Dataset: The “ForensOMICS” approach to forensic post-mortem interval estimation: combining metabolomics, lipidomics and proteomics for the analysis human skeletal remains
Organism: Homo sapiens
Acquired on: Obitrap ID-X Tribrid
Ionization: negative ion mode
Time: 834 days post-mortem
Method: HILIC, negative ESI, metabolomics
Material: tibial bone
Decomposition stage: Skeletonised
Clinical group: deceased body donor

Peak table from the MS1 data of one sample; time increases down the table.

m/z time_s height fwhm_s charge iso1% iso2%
792.742 701 2.6e4 6 - - -
488.886 702 3.3e4 32 - - -
1029.809 702 4.5e4 4 1 63 -
901.636 704 2.7e4 28 - - -
729.580 705 5.1e4 5 1 43 -
927.597 705 2.8e4 13 - - -
1094.845 705 2.6e4 27 - - -
915.872 706 8.4e4 5 1 57 30
846.708 706 4.2e4 5 1 79 -
377.299 708 3.4e4 173 - - -
1121.885 708 3.1e4 50 - - -
856.737 708 6.7e4 6 1 50 -
896.653 710 3.8e4 41 - - -
1034.676 710 3.6e4 17 - - -
1068.735 710 2.6e4 11 - - -
660.823 710 2.7e4 32 - - -
800.724 710 2.6e4 10 1 80 -
420.898 710 2.5e4 14 - - -
766.726 711 3.8e4 5 1 77 -
744.729 711 3.8e4 6 - - -
810.754 711 3.5e4 5 - - -
769.742 711 2.9e4 9 - - -
624.861 712 2.4e4 29 - - -
743.726 713 6.1e4 8 - - -
780.741 713 3.3e4 7 1 69 -
768.698 715 2.4e4 4 - - -
842.792 716 3.0e4 3 - - -
778.727 716 2.8e4 5 - - -
940.628 716 3.0e4 60 - - -
982.676 716 2.6e4 33 - - -
717.711 718 3.1e4 4 - - -
875.613 718 2.7e4 18 - - -
1069.730 720 2.5e4 46 - - -
895.579 721 5.1e4 17 1 63 33
482.869 721 2.8e4 73 - - -
905.691 721 2.4e4 8 - - -
847.667 721 6.4e4 58 - - -
1006.798 721 3.4e4 13 - - -
929.887 721 3.0e4 6 1 73 -
689.392 724 2.6e4 18 - - -
913.605 724 2.6e4 13 - - -
844.798 724 2.5e4 18 - - -
894.650 725 9.9e4 90 - - -
831.653 725 3.7e4 11 - - -
814.739 725 5.0e4 4 1 58 -
824.769 725 4.8e4 5 1 67 -
854.827 725 2.5e4 15 - - -
780.742 726 6.5e4 6 1 63 -
770.714 726 4.9e4 5 1 54 -
721.410 726 2.4e4 39 - - -
978.761 727 1.0e5 78 - - -
722.406 727 2.5e4 18 - - -
852.603 728 4.7e4 80 - - -
937.700 728 4.9e4 22 - - -
958.716 728 2.9e4 28 1 83 -
608.320 728 2.8e4 8 - - -
488.817 728 2.7e4 9 - - -
927.598 728 2.7e4 19 - - -
945.646 729 1.3e5 21 1 69 -
977.758 729 1.3e5 77 - - -
826.586 729 1.1e5 106 - - -
827.584 729 1.1e5 105 - - -
1091.844 729 5.6e4 21 1 83 89
441.279 729 5.0e4 20 - - -
988.696 729 4.7e4 22 - - -
1028.685 729 2.8e4 17 - - -
849.628 729 2.7e4 45 - - -
685.422 729 2.5e4 21 - - -
1149.875 729 2.4e4 21 1 105 71
937.626 729 1.3e5 112 1 84 47
903.599 729 7.8e4 21 - - -
895.653 729 7.7e4 23 - - -
1120.885 729 6.4e4 11 - - -
981.675 729 5.8e4 23 - - -
848.670 729 4.8e4 12 - - -
1051.798 729 4.6e4 14 - - -
916.670 729 4.5e4 11 - - -
1077.834 729 4.3e4 16 - - -
835.652 729 3.8e4 76 - - -
1050.800 729 3.7e4 20 - - -
1086.746 729 3.7e4 20 - - -
645.852 729 3.4e4 9 - - -
853.606 730 3.0e4 22 1 71 -
938.699 731 2.5e4 21 - - -
848.810 731 3.4e4 14 - - -
987.693 732 7.2e4 18 - - -
947.648 732 4.8e4 17 1 50 -
917.674 732 3.5e4 12 - - -
872.631 732 2.9e4 9 - - -
830.536 732 2.4e4 16 - - -
1094.844 732 3.0e4 21 - - -
905.603 732 2.7e4 22 - - -
989.698 732 2.5e4 21 - - -
1109.854 734 2.9e4 21 - - -
913.678 734 4.2e4 19 - - -
979.759 736 8.2e4 24 1 56 -
1110.857 736 2.5e4 13 - - -
828.753 737 2.6e4 14 - - -
936.697 738 5.5e4 23 - - -
1049.798 738 4.9e4 24 - - -
